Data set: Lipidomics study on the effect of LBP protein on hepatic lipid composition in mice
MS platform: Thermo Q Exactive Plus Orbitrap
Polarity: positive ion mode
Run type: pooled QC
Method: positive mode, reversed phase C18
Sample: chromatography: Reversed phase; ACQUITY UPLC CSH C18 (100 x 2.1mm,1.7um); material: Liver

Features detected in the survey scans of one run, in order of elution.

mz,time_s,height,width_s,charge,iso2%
828.4804,485,4.4e5,5,-,-
814.5389,486,4.5e6,5,1,15
880.5888,486,2.1e6,11,1,35
850.2539,487,4.9e6,5,1,68
549.4901,487,9.4e5,4,-,-
832.5122,487,6.4e5,4,-,-
810.5299,489,4.0e6,8,1,-
794.5144,489,3.0e6,6,1,-
846.5272,489,1.9e6,11,1,-
712.4949,489,1.3e6,6,-,-
884.5391,489,1.2e6,5,-,-
1534.0834,489,1.2e6,8,1,-
1549.1084,489,9.2e5,5,-,-
878.5779,490,1.0e7,7,1,-
1512.1048,490,8.9e6,5,1,40
601.5217,490,6.7e6,7,1,11
861.5522,490,3.2e6,7,1,-
804.0475,490,1.4e6,9,-,-
1617.0888,490,7.6e5,4,1,-
217.1077,490,4.2e5,12,-,-
1584.0994,491,1.6e6,10,1,-
1640.0832,491,8.3e5,5,-,-
1590.0715,491,7.5e5,9,-,-
800.5389,491,5.9e5,7,-,-
201.6396,492,1.1e7,7,2,-
201.6457,492,6.9e6,6,2,-
201.8904,492,5.4e6,7,-,-
201.8964,492,3.5e6,6,-,-
844.5265,492,2.5e6,9,1,-
1634.1194,492,2.3e6,5,1,61
1594.0882,492,2.1e6,5,1,58
301.5412,492,1.6e6,11,-,-
829.0578,492,1.5e6,5,-,-
711.5433,492,1.1e6,7,-,-
253.2170,492,4.7e5,11,-,-
1608.0997,494,1.7e6,5,1,71
896.5420,494,1.2e6,9,1,-
1206.3286,494,1.1e6,6,2,-
766.5412,494,1.0e6,9,1,-
817.5596,494,5.7e5,6,-,-
245.1391,494,5.6e5,45,-,-
865.6215,494,5.5e5,11,-,-
628.5534,494,5.2e5,17,-,-
832.5870,495,1.0e7,6,1,-
1560.1044,495,5.4e6,5,1,-
1536.1039,495,4.2e6,9,1,48
301.5475,495,1.9e6,10,-,-
784.5609,495,1.7e6,6,-,-
721.5883,495,1.5e6,8,1,-
688.4942,495,1.1e6,11,-,-
1568.0703,495,9.8e5,9,1,-
870.5257,495,9.3e5,6,-,-
816.0466,495,8.3e5,10,-,-
1518.0567,496,2.0e6,4,1,55
818.5131,496,1.6e6,6,1,-
1544.0722,496,1.6e6,11,1,-
1494.0584,496,1.2e6,5,-,-
791.0393,496,1.2e6,5,-,-
760.4903,498,5.5e6,6,1,-
842.5942,498,1.7e6,6,-,-
385.3478,498,1.4e6,6,-,-
840.5544,498,8.3e5,10,-,-
1542.0513,498,7.1e5,4,-,-
597.4899,498,5.5e5,5,-,-
907.5338,499,1.0e6,6,-,-
698.5024,500,2.0e6,5,-,-
764.5482,501,8.3e6,5,1,-
575.5056,501,8.3e6,6,1,-
810.5777,501,4.4e6,7,1,-
861.5517,501,3.7e6,7,1,-
747.5206,501,2.6e6,6,1,-
769.5025,501,2.5e6,5,-,-
883.5348,501,2.2e6,7,1,-
263.2377,501,3.7e5,22,-,-
878.5781,503,1.0e7,7,1,15
601.5217,503,8.3e6,7,1,10
718.5414,503,6.3e6,7,1,-
1563.1238,503,1.9e6,7,-,-
1643.1140,503,8.1e5,5,-,-
820.5284,504,4.0e6,9,1,43
1586.1199,504,3.3e6,5,1,-
1538.1199,504,3.0e6,7,1,50
805.0561,504,2.6e6,7,-,-
1196.3434,504,1.2e6,5,-,-
801.5452,504,7.1e5,7,2,-
1585.1003,504,5.3e5,5,-,-
201.1355,504,4.8e5,8,-,-
817.0563,504,4.3e5,14,-,-
750.5097,505,8.1e6,6,1,15
856.5875,505,7.4e6,8,1,-
872.5417,505,2.7e6,8,-,-
1550.1192,505,1.4e6,6,1,-
793.5617,505,1.3e6,7,2,-
826.6029,505,1.1e6,11,1,-
841.6227,505,7.3e5,9,-,-
844.5889,505,7.3e5,9,1,-
866.5246,505,7.2e5,7,-,-
824.5835,505,6.7e5,12,-,-
1532.0730,505,5.0e5,8,1,-
201.1407,505,3.9e5,9,-,-
790.5335,507,3.7e6,8,1,-
719.5740,507,3.1e6,6,1,-
772.4919,507,9.2e5,6,-,-
584.5639,507,5.1e5,7,-,-
410.7631,507,4.6e5,9,-,-
1210.8178,508,6.9e6,5,1,37
1238.8475,508,2.3e6,5,1,-
811.5357,508,1.2e6,14,1,-
1615.1550,508,6.7e5,11,-,-
685.2070,508,4.1e5,23,1,-
890.5779,509,5.8e6,6,1,16
613.5219,509,4.2e6,6,1,-
904.5936,509,3.6e6,6,1,19
814.5411,509,2.5e6,8,1,-
873.5491,509,2.4e6,9,1,18
627.5376,509,2.3e6,6,1,-
895.5337,509,1.8e6,5,-,-
1215.7710,509,1.4e6,5,1,37
887.5673,509,9.7e5,6,1,-
909.5494,509,8.9e5,6,-,-
208.1436,509,8.3e5,6,-,-
1496.0747,509,7.0e5,5,1,-
734.5805,509,6.2e5,5,-,-
758.4752,509,5.4e5,6,-,-
208.3945,509,4.3e5,5,-,-
854.5703,510,7.7e6,6,1,-
736.4921,510,3.6e6,6,1,-
882.6042,510,1.8e6,6,1,24
870.5436,510,1.3e6,6,-,-
816.5940,510,1.0e6,6,1,-
208.1498,510,5.1e5,5,-,-
1478.0235,510,4.4e5,5,1,-
922.5574,510,3.8e5,5,-,-
504.3918,510,3.8e5,6,-,-
1569.0704,510,3.7e5,9,-,-
786.5054,512,5.2e6,6,1,-
858.5970,512,2.4e6,9,-,-
740.5617,512,1.2e6,6,1,-
1528.0403,512,6.6e5,4,1,-
339.2905,513,4.9e6,8,1,-
776.5247,513,4.7e6,9,1,-
792.5806,513,3.1e6,6,1,-
816.5536,513,3.0e6,8,1,-
775.5523,513,1.5e6,8,1,-
797.5345,513,1.3e6,5,-,-
860.6071,513,6.7e5,9,-,-
1502.0234,513,6.2e5,5,-,-
674.5390,513,4.7e5,5,-,-
760.4913,514,3.3e6,6,1,-
1542.0554,514,5.2e5,6,1,106
916.5921,514,5.2e5,8,-,-
794.5133,515,3.8e6,5,1,-
822.6012,515,1.9e6,6,1,-
836.5926,515,1.3e6,10,-,-
839.5324,515,1.2e6,5,-,-
1495.0600,515,1.2e6,5,1,-
1520.0741,515,9.3e5,8,1,-
792.0472,515,5.1e5,8,-,-
397.7552,515,4.7e5,6,-,-
279.0942,515,3.7e5,23,-,-
766.5345,517,7.0e6,11,1,-
1512.1052,517,5.8e6,4,1,-
846.5271,517,2.8e6,6,1,-
1538.1228,517,1.4e6,5,1,-
820.5873,517,6.5e5,5,1,-
1562.1204,519,1.2e7,6,1,49
1550.1190,519,5.2e6,4,-,-
1634.1178,519,4.6e6,9,1,65
703.5774,519,3.0e6,4,-,-
844.5260,519,2.8e6,4,-,-
1586.1103,519,1.1e6,4,-,-
1570.0907,521,4.0e6,4,1,-
807.1651,521,3.6e6,8,-,-
806.9884,522,6.8e6,6,1,-
403.2794,522,3.1e6,6,-,-
403.0288,522,2.8e6,6,-,-
403.2947,522,2.2e6,6,-,-
301.5407,523,7.2e6,8,-,-
806.1760,523,4.1e6,7,-,-
1588.1357,523,3.7e6,9,1,-
202.3926,523,2.0e6,6,-,-
806.4085,524,3.3e6,7,-,-
1546.0877,524,3.1e6,6,1,-
1717.1317,524,2.3e6,4,-,-
651.5387,525,8.1e6,7,1,-
911.5690,525,3.7e6,5,1,-
714.5100,526,6.2e6,7,-,-
1576.1351,526,2.1e6,2,-,-
295.2277,526,1.8e6,17,-,-
1637.1349,526,1.5e6,2,-,-
269.2118,526,1.0e6,13,-,-
878.5791,526,2.0e6,2,-,-
831.5743,526,1.9e6,11,-,-
1562.1180,526,1.7e6,7,-,-
301.5451,527,7.3e6,5,-,-
844.5265,527,2.3e6,7,1,-
726.5107,527,2.1e6,3,-,-
1660.1352,527,1.9e6,2,-,-
208.1499,528,1.0e7,6,2,-
208.3942,528,8.6e6,6,-,-
